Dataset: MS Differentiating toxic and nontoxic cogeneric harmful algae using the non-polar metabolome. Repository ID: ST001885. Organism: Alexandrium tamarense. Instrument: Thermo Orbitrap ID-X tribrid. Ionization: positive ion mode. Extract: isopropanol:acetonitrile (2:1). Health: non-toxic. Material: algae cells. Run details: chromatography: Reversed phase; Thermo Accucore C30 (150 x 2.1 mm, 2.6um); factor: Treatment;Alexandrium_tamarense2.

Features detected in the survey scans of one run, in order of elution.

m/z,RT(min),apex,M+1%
800.604,0.22,5.5e5,50
679.512,0.39,8.7e5,42
151.035,0.73,3.7e6,6
170.066,0.73,3.2e6,6
252.144,0.73,1.4e6,13
284.047,0.73,7.0e5,31
265.016,0.73,6.6e5,-
152.036,0.73,5.5e5,-
347.145,0.74,3.6e6,14
223.989,0.74,1.7e6,22
242.000,0.74,1.2e6,-
179.074,0.74,1.0e6,-
254.987,0.74,9.9e5,-
658.411,0.74,9.4e5,57
614.385,0.74,8.8e5,65
274.018,0.74,7.1e5,-
724.451,0.74,6.8e5,56
231.971,0.74,5.9e5,-
263.989,0.74,5.8e5,-
256.984,0.74,5.2e5,-
244.958,0.74,4.7e5,-
227.139,0.75,2.9e6,12
245.113,0.75,2.4e6,10
174.149,0.75,1.6e6,8
202.180,0.75,1.1e6,11
525.288,0.75,1.1e6,19
680.425,0.75,1.1e6,57
636.398,0.75,1.0e6,55
193.089,0.75,9.8e5,-
592.372,0.75,9.3e5,50
570.359,0.75,8.3e5,46
298.012,0.75,7.8e5,-
166.086,0.75,7.6e5,-
415.254,0.75,7.5e5,-
702.438,0.75,7.1e5,73
190.056,0.75,6.5e5,-
613.341,0.75,5.6e5,-
872.542,0.75,4.8e5,42
285.145,0.76,3.7e6,16
393.210,0.76,3.7e6,15
171.044,0.76,2.5e6,11
153.034,0.76,2.5e6,16
213.091,0.76,2.5e6,14
184.032,0.76,1.7e6,-
437.236,0.76,1.7e6,20
481.262,0.76,1.2e6,22
267.014,0.76,8.5e5,-
569.314,0.76,7.8e5,29
285.025,0.76,7.0e5,31
308.041,0.76,7.0e5,27
166.065,0.76,6.0e5,-
203.062,0.76,5.8e5,-
274.996,0.76,4.9e5,-
696.438,0.77,2.9e6,35
305.157,0.77,2.4e6,15
740.464,0.77,1.5e6,38
331.008,0.77,1.1e6,24
261.131,0.77,1.0e6,-
784.490,0.77,9.1e5,44
217.105,0.77,5.5e5,-
423.275,0.77,4.6e5,36
300.202,0.78,4.3e6,15
341.037,0.78,2.9e6,26
239.149,0.78,2.5e6,8
365.157,0.78,1.6e6,16
352.066,0.78,1.6e6,15
415.254,0.78,1.4e6,23
409.183,0.78,1.3e6,18
169.111,0.78,9.3e5,-
465.046,0.78,8.4e5,-
828.516,0.78,7.5e5,49
260.113,0.78,7.0e5,-
267.014,0.78,6.5e5,-
701.494,0.78,6.4e5,35
497.236,0.78,6.3e5,-
329.134,0.78,5.6e5,20
504.338,0.78,5.5e5,40
321.131,0.78,4.7e5,-
335.002,0.78,4.6e5,-
372.259,0.79,2.5e6,17
453.845,0.79,2.4e6,8
321.137,0.79,2.1e6,7
416.285,0.79,1.7e6,28
328.233,0.79,1.6e6,15
460.312,0.79,9.9e5,16
696.538,0.79,9.0e5,-
340.259,0.79,9.0e5,-
195.123,0.79,8.9e5,-
905.680,0.79,5.9e5,52
548.364,0.79,4.7e5,-
227.175,0.80,3.1e6,12
153.034,0.80,1.7e6,-
216.123,0.80,1.7e6,12
242.139,0.80,8.1e5,-
498.401,0.80,6.3e5,52
282.191,0.80,4.9e5,-
724.570,0.81,1.2e6,42
314.196,0.82,1.0e6,-
230.139,0.82,7.7e5,-
332.170,0.82,5.0e5,-
